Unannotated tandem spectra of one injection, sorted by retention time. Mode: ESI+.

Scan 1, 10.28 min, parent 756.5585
strong (>30%): 756.5605 184.0754
medium (5-30%): 363.2821 727.9781 352.3514 754.5612 263.0956 338.2343 389.2440 538.3624 754.5162 233.1860 268.0715 334.1631 456.4789 517.1920 637.4383 649.3935 126.9480 441.2965 617.5803 264.2673 595.3950 668.8268 253.0994 314.1235 461.0773 342.1942 697.5110 712.3946
weak (<5%): 516.8032 617.6297 618.2424 180.1190 363.2556 571.4417

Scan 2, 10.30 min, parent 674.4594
strong (>30%): 674.4559 295.1323
medium (5-30%): 477.3069 421.2533 294.1326 335.2168 391.2928 505.3300 293.1761 271.2965 266.1403 308.9271 336.2336 595.9669 562.3350 132.1035 175.1329 355.0091 223.1128 136.1135 309.2381 255.0880 431.2441 640.9054 268.1591 322.2120 267.1217 361.2414 558.2367 230.1119 239.0996 247.2457 328.1866 371.1937 138.0616 207.1353

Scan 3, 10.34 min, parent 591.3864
strong (>30%): 591.3866 531.3651 479.2620
medium (5-30%): 310.3102 211.0592 418.2273 480.2693 419.2428 479.3031 193.0481 294.1342 149.0758 367.1392 474.2859 285.8174 177.0858 327.3411 222.1582 421.3251 327.3846 589.4136 420.2382 308.2537 336.3326 533.3732 197.0424 303.1591 231.0582 308.2223 338.2373 166.0572 177.1145 178.0894 335.2141 457.3036 533.4573

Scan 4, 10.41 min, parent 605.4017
strong (>30%): 605.4034 602.4363 603.4423 545.3789 493.2770 225.0756
medium (5-30%): 207.0599 491.3223 181.0834 490.3133 489.3128 119.0803 183.0575 432.7981 254.1671 315.1919 601.9123 226.0826 432.0664 323.1432 423.2324 189.0551 319.7930 468.3579 585.6180 117.0866 212.0971 152.9793 248.9398 335.2723 422.0799 548.3900 243.1217 262.1421 288.1340 325.0901

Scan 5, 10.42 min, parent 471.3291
strong (>30%): 471.3275
medium (5-30%): 469.3933 288.2303 362.2297 132.1014 315.1496 312.2941 316.2220 45.0088 430.3203 183.1759 363.2312 240.2261 162.9035 340.2407 291.2602 397.3056 317.2917 127.0175 177.1249 199.1461 267.1609 284.8098 327.1650 245.0597 243.1558 286.9643 300.2888 391.3333 82.9510 199.9998 343.2246 427.4921 427.2715 362.3090 298.1191

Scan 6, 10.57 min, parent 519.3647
strong (>30%): 519.3646
medium (5-30%): 407.2376 517.3698 235.1721 516.3644 297.9986 517.4216 473.4431 471.3692 471.3347 140.9093 184.8880 158.9643 364.1801 383.1727 136.1204 82.9473 471.4340 169.9214 409.2486 471.4037 191.0334 300.1575 447.3170 515.3439 408.2350 111.0825 235.0288 481.2694 250.8406 457.2876 266.8844 457.3323 516.5359 345.2083 475.4565

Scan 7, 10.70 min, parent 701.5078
strong (>30%): 701.5092
medium (5-30%): 81.0716 698.4490 206.1409 184.0772 589.3652 590.3779 235.1600 269.0453 699.5939 435.2950 229.1526 275.1534 445.3686 402.9436 459.3285 255.7190 315.2270 460.5009 157.1202 233.0796 533.0938 612.4036 461.3203 621.7314 610.8501 681.5015 217.1992 342.7705 99.0437 375.1922 589.3987 656.6163 698.9582 339.2926 339.3573

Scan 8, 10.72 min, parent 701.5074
strong (>30%): 701.5093
medium (5-30%): 488.2990 206.1410 459.3391 459.3112 287.3549 661.4442 257.3046 284.8164 87.0467 589.3767 458.2941 460.3091 215.1698 239.2442 306.9807 480.2282 206.9048 669.3151 676.9481 332.9909 301.8995 698.4541 140.0612 247.0865 284.8533 482.8411 657.1821 155.1258 224.8831 255.1282 420.8269 459.3233 399.2255 533.2363 239.0137

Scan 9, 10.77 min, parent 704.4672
strong (>30%): 701.5047 157.1218 704.4706 702.5003 702.6223
medium (5-30%): 389.2984 663.4572 206.1419 439.0812 235.1727 304.1727 177.1228 619.3393 560.5449 701.9855 99.0812 435.2865 490.3300 533.0659 337.2730 339.2896 132.1035 233.1815 293.1900 301.1571 417.2700 287.1963 149.0803 308.0192 331.7324 482.3690 594.4001 399.2608 499.2530 700.5583 385.3471

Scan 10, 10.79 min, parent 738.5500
strong (>30%): 738.5477 164.9223
medium (5-30%): 142.9390 736.4902 736.4424 735.4610 184.0740 259.1223 209.1488 265.0759 229.9886 285.8304 150.0530 203.1269 107.9685 117.0995 366.7801 398.8049 450.2406 501.2368 583.8876 248.2065 329.1709 221.0454 356.2316 284.1762 457.2779 561.3085 736.3249 198.8518 432.2195 64.9359 224.8714 324.1447 210.1446 290.9191

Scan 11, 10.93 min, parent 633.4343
strong (>30%): 633.4276
medium (5-30%): 631.3990 521.3033 522.3146 409.1857 264.1664 241.0982 390.6914 378.3275 114.9750 402.7273 407.3120 145.0854 184.8931 282.3148 359.2157 410.7171 205.9378 505.3245 318.9536 367.3616 509.3004 405.2285 533.8318 631.3032 269.2599 309.2095 588.1734 115.0795 134.0179 391.2849 500.9326 321.2334 499.2567 511.5459 552.9877

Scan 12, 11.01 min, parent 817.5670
strong (>30%): 817.5689 814.5413 815.0280 282.2842 815.5313 293.1694
medium (5-30%): 656.6129 815.1086 244.1635 640.6244 646.9240 145.0883 314.1483 362.1534 287.1799 737.5391 115.0756 135.0929 815.8724 206.1411 208.8901 571.8078 813.5574 117.0931 323.1124 380.1985 813.4384 94.9949 203.1212 251.9315 343.2358 233.1770 576.4089 185.1127 587.5518 702.4708

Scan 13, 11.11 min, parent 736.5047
strong (>30%): 736.5037 734.4971 157.1211
medium (5-30%): 733.4843 175.1275 115.0753 733.9830 734.6548 117.0885 287.6848 292.1729 475.2741 339.1702 287.1826 636.6040 117.1035 273.2051 643.2216 441.1953 644.4624 265.9144 566.9648 697.0108 125.1089 449.4044 466.2796 734.7435 322.1295 532.9324 541.4836 371.2278 265.1141 569.3278 184.0738 370.3321 543.3355

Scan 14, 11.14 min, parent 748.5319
strong (>30%): 748.5310
medium (5-30%): 666.5225 228.0873 746.6238 689.5103 182.0772 341.2095 554.3956 636.4093 476.7065 229.0520 688.5151 518.3500 507.3419 243.1559 181.0781 113.1369 745.5592 666.5595 746.5606 87.0472 369.1977 389.0246 391.8133 421.2310 486.8158 615.5616 98.9192 216.1403 360.2537 687.4677 143.0864 244.8420 586.4555 711.0690 744.6633

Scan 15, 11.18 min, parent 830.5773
strong (>30%): 830.5724
medium (5-30%): 828.5650 770.5487 296.1283 200.1235 817.5706 229.1512 258.1642 549.2430 186.1292 162.9111 166.1006 658.4977 546.3480 87.0449 460.4926 411.3389 261.1776 615.1027 203.0701 415.1657 197.1008 828.7032 409.2571 692.6317 222.8666 647.3889 130.0984 132.0168 466.3219 226.9478 283.0145 661.5209 189.0797 313.3277 489.4023

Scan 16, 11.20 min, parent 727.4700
strong (>30%): 685.4330 727.4692 554.4061 294.1450 230.1421 686.4406 87.0430 297.1278 477.3138 171.0974 270.8481 319.2100 531.3099 724.5798 174.9725 287.1830 313.9859 332.7362 490.8898 255.0836 312.1393 548.4079 295.1398 687.4489 291.2125 603.4832 131.0911 177.1168 607.7147 336.1480 392.2023
medium (5-30%): 257.0972 358.8510 239.1088 369.2224 462.7602

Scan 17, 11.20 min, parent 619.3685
strong (>30%): 619.3630
medium (5-30%): 173.0845 247.1988 429.2938 451.2695 463.3035 443.0852 219.7820 445.2889 202.1306 228.1501 241.1450 323.0644 121.9915 359.2126 345.7701 617.4008 389.2398 616.5899 351.2289 471.1494 491.2419 573.3340 458.3236 504.2760 154.0975 540.8878 616.5378 255.1439 256.8901 415.2612 427.2534 465.1237 616.5033 617.4533 216.1342

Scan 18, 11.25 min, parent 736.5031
strong (>30%): 736.4986 239.0927 733.4928 257.0998
medium (5-30%): 221.0810 240.0987 734.4937 671.5082 90.9775 258.1185 734.4755 279.1122 324.1519 200.1208 437.1826 392.2935 483.3221 235.0994 176.0710 184.8965 508.2843 104.0087 193.0863 379.2263 564.9550 99.0834 117.0952 184.0742 350.2018 435.9511 177.0879 290.1385 317.1750 260.1626 337.9348 369.2245

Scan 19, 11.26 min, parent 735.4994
strong (>30%): 735.5005 239.0916 733.4852
medium (5-30%): 623.3782 240.0948 257.1016 137.1079 206.8978 452.2877 676.4993 733.5715 212.1026 732.5294 173.1550 435.2285 262.1353 276.8812 465.2394 593.5089 184.0727 523.3033 300.1369 452.2539 248.8988 439.1980 694.0547 732.7883 235.0381 243.0750 431.9090 496.3171 496.4190 255.0944 533.3369 635.3414 624.3759

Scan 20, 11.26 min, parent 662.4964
strong (>30%): 662.4964
medium (5-30%): 551.3211 420.3063 337.1764 550.3672 161.1347 550.4533 331.8990 496.9861 96.9225 225.0391 282.2489 203.1323 346.7873 156.0133 643.5500 291.2090 489.1072 423.2810 401.2813 536.0075 601.2942 295.1915 660.3356 426.9493 226.9536 256.9984 377.2541 602.4336 513.2162 448.2969 502.3627 660.6028 314.7894 330.0474 427.1745

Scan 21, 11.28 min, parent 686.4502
strong (>30%): 684.5047 414.2585 418.2552 159.1299 293.2105 316.2018 683.4420 258.9300 426.3217 539.8572 115.0786 325.3371 505.3166 525.3425 414.9669 571.4410 242.2884 321.0416 432.9796 226.9499 630.9747 203.1294 206.1579 488.0746 297.2888 216.9210 233.2101 519.9255 232.8277 237.1395 296.1896 335.0244 433.3602 518.8563 603.0388 280.1888

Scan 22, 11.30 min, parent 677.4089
strong (>30%): 677.4051
medium (5-30%): 272.0894 423.2607 551.3212 568.9633 216.0962 221.1013 296.9291 431.2153 387.3243 675.6605 409.2166 422.2184 673.5281 253.0494 339.1816 507.3519 163.0023 201.1229 242.2865 291.1853 376.3011 390.2405 482.3867 484.0734 290.9378 324.9034 412.8155 516.4187 556.0596 640.9205 305.9331 436.2992 600.3862 560.2910 641.4591

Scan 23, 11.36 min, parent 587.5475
strong (>30%): 587.5476
medium (5-30%): 585.4880 585.4514 303.1333 185.0880 193.2265 343.2239 585.5289 371.1703 351.7241 527.5312 176.0626 283.2648 216.9413 394.2478 423.2315 363.2927 460.2273 555.0328 122.0594 206.8948 401.1455 460.3297 463.2473 184.8946 247.1579 256.9116 412.0318 291.2257 302.7977 226.9511 345.1563 196.0970 212.7630 298.9806 563.3813

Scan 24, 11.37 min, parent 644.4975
strong (>30%): 213.0754 535.3231 423.2044 231.0894 193.0518 195.0748 151.0397 205.8011 177.0584 181.9481 304.1586 534.8386 501.3602 222.9849
medium (5-30%): 182.9872 402.2451 266.1022 185.0760 430.2741 575.5201 236.1270 408.1231 374.8329 139.0746 527.3577 537.3383 586.2711 297.1994 311.0897 382.8612 383.2542 403.2504 415.3067 169.0828 327.8226 588.6416

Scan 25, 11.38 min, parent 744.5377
strong (>30%): 744.5365 742.5254
medium (5-30%): 308.1503 269.0996 633.4104 251.0942 684.5126 573.3972 687.4930 685.5231 632.4019 157.1052 396.2520 701.4167 184.0711 366.9663 686.5291 423.2730 87.0782 191.0472 272.1321 429.2980 363.2591 573.4483 682.5018 200.1262 109.1032 136.9079 471.3480 555.4177 319.2136
weak (<5%): 688.5162 262.1483 264.1379 305.1896 728.3196

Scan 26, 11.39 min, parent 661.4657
strong (>30%): 661.4590
medium (5-30%): 324.0620 208.1321 377.1886 658.1760 288.2454 183.2054 225.0739 320.8957 195.1381 549.3380 659.3611 550.3576 248.1123 489.3161 208.0002 459.2945 256.9124 302.0687 478.3220 497.3630 512.2622 607.3834 173.0975 313.0180 339.3208 449.0891 460.7228 517.4221 659.5517 408.2482 420.3172 472.9807 509.8176 120.9815 297.2238

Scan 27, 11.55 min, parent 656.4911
strong (>30%): 656.4854 432.2364 544.3603 546.3779 225.0722
medium (5-30%): 555.4089 434.2345 610.4383 308.2675 545.3640 246.1158 530.2664 433.2372 414.2255 480.4726 653.5417 441.3343 413.0382 192.1288 242.2888 280.1693 343.1732 325.2766 355.1444 537.3853 118.0868 487.3159 547.3779 530.6189 637.2479 236.1338 406.9925 298.0232 237.1521 288.2488 361.1145

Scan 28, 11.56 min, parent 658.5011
strong (>30%): 658.5019 656.4871 546.3768
medium (5-30%): 545.3616 544.3629 225.0756 547.3732 549.3404 206.9067 185.0884 548.3883 434.2531 589.5216 350.2390 394.2488 311.8307 370.3674 432.2376 176.0677 225.1040 388.2548 197.0842 433.2402 500.3752 336.9269 243.0970 358.0348 399.2655 306.1804 133.0926 207.0688 324.2449 477.3143 258.1163 317.1573 162.0750

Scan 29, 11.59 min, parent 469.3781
strong (>30%): 467.5420 467.3966 469.3832 89.0276 263.1442 277.0637 465.8365 466.5441 184.8934 386.1953 287.1729 174.9939 217.0854 340.2264 268.1567 274.9271 285.9283 331.1830 312.9728 107.0822 211.0853 427.2747 306.8105 435.1672 356.7235 93.0732 240.1001 211.0361 323.0042 382.2170 467.2925 206.9354 218.9228
medium (5-30%): 200.0394 187.9009 302.0070

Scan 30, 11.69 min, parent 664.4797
strong (>30%): 661.4642 662.4632 664.4797 243.0869 227.0981 225.0779 549.3473 551.3412 284.9567 601.4272 276.1039 162.9989 481.2818 334.3002 176.1337 344.8829 285.9642 286.8187
medium (5-30%): 138.9245 270.2460 289.2308 324.1222 605.4583 311.2929 339.2322 602.4392 241.1507 303.1020 135.0023 283.2746 371.1930 378.2657 660.6044 300.9773 453.9795 254.2805

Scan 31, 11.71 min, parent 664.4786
strong (>30%): 664.4810 661.4661 662.4772
medium (5-30%): 231.9631 312.1801 438.2552 203.1315 388.2700 272.6955 526.4298 456.8504 595.5131 661.3541 380.7393 87.0500 200.1254 472.8835 434.9987 474.9391 479.5291 378.9881 496.7979 216.9273 232.8996 506.4054 226.9478 414.1719 522.1104 530.2726 467.0057 537.5666 301.1318 318.8784 419.2727 517.5284 607.3793

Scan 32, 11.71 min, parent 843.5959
strong (>30%): 843.5986
medium (5-30%): 349.2705 684.6522 230.1441 666.6264 383.1129 258.1522 272.9940 362.2012 532.3666 200.1162 240.9587 505.7972 841.2498 761.5921 166.0844 418.0931 776.3182 349.9916 216.9406 345.3732 447.2943 648.6558 291.1705 677.0017 224.8702 405.2716 784.5648 361.1465 388.9989 835.8159 165.0996 356.3572 158.9637 482.2711 656.4861

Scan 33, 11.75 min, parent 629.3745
strong (>30%): 629.3711
medium (5-30%): 158.9649 616.4798 156.9710 206.9498 287.1195 162.0548 351.0009 58.0867 610.0753 271.9818 560.3751 107.9686 232.1463 252.8760 459.2721 135.0006 310.8944 327.1978 354.3360 389.1386 570.9957 330.9552 359.2133 213.1089 226.9487 216.9235 399.1760 429.0558 560.4098 616.5835 222.0575 191.0256 291.0808 497.2708 90.9794

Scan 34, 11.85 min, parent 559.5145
strong (>30%): 559.5160 515.3104 162.0509
medium (5-30%): 440.8494 239.9949 394.4141 399.8054 135.0003 284.8196 90.9811 325.2081 515.4705 255.9352 162.9998 177.0004 190.0292 80.9482 176.0717 259.1156 422.9949 216.9181 135.1135 542.6321 213.0098 245.8412 357.1626 516.3148 528.8933 341.2495 530.9021 226.9616 445.2368 557.3588 328.8496 137.0963 161.0792

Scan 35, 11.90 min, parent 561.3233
strong (>30%): 559.5123 559.3812 561.3261
medium (5-30%): 559.4628 450.9908 517.3300 143.0172 106.9504 506.2911 176.0654 515.3499 558.8802 356.8880 499.4353 420.6880 241.7874 328.3271 488.9929 558.7111 162.0570 303.2097 117.0929 135.0072 559.3173 231.0899 330.8471 379.2025 527.3948 433.2071 310.3172 513.3423 513.4820 207.0122 213.1722 558.4855 559.6088

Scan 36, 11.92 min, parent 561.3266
strong (>30%): 561.3249 559.3821 559.5181
medium (5-30%): 301.2924 559.4304 513.3640 515.3202 158.9623 282.2730 465.2619 371.1562 423.0408 401.2026 558.4443 559.3234 458.3416 558.8016 262.2486 516.3152 558.5291 517.3779 558.3839 557.9186 537.3627 483.2132 516.3475 256.2315 457.2734 499.3654 446.1460 473.3103 475.2974 513.4607 223.0985 415.1987 415.3000

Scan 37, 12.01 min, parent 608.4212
strong (>30%): 608.4212
medium (5-30%): 209.0829 571.4045 187.0708 413.0103 175.1229 588.3827 603.4114 87.0469 606.4916 578.8748 405.2102 503.3803 490.9919 139.8404 226.2210 549.2381 343.2214 591.4202 257.2477 603.4846 605.4885 166.0906 381.2113 559.1260 605.9924 605.3790 299.3049 544.9837 564.4880 606.3154 606.4329 263.0766 160.9711 296.8955 380.2688

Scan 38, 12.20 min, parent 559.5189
strong (>30%): 559.5200
medium (5-30%): 158.9780 216.9183 264.2484 226.9517 415.0653 468.7762 262.1747 499.4412 338.3118 429.2703 501.3088 371.1527 228.2228 330.8398 107.9687 80.9520 490.0764 514.4209 189.1156 235.2156 288.0536 489.2889 509.1279 298.9715 472.3856 406.1193 177.1173 224.2521 290.9657 293.1467 469.2885 478.4058 162.0550 157.1306 283.2592

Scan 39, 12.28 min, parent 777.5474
strong (>30%): 775.5258 341.1553 775.6688 775.5899 226.9461 184.0826 256.9923 319.2032 383.3056 638.4626 713.1747
medium (5-30%): 131.0730 278.0338 415.2873 691.0424 323.1397 585.9500 87.0449 302.9679 312.3047 252.8821 363.1306 245.1157 364.2451 427.1839 131.0326 189.0715 316.1597 334.0177 383.9675 453.2823 665.8895 80.9509 325.7141 344.1275 496.3310

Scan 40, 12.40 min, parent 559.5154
strong (>30%): 559.5137
medium (5-30%): 515.3271 557.4083 206.8947 557.4673 158.9703 371.1931 90.9800 162.9995 331.2325 132.1741 536.3565 135.1341 457.2851 204.9834 223.8167 516.3140 413.2834 146.9808 412.3343 216.9165 405.2446 507.8616 557.5241 167.0212 358.1466 295.1876 355.1396 458.2675 87.0447 135.0012 209.0964 310.1052 421.2870 330.8347 148.9394

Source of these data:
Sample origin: Mus musculus
Acquired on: maXis
Preparation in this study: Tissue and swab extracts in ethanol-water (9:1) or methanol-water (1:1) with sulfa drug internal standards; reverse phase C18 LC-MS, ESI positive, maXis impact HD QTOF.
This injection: sex: female; health: healthy; extract: methanol-water (1:1); method: extraction methanol-water (1:1); C18 positive ESI; genotype: germ free
Data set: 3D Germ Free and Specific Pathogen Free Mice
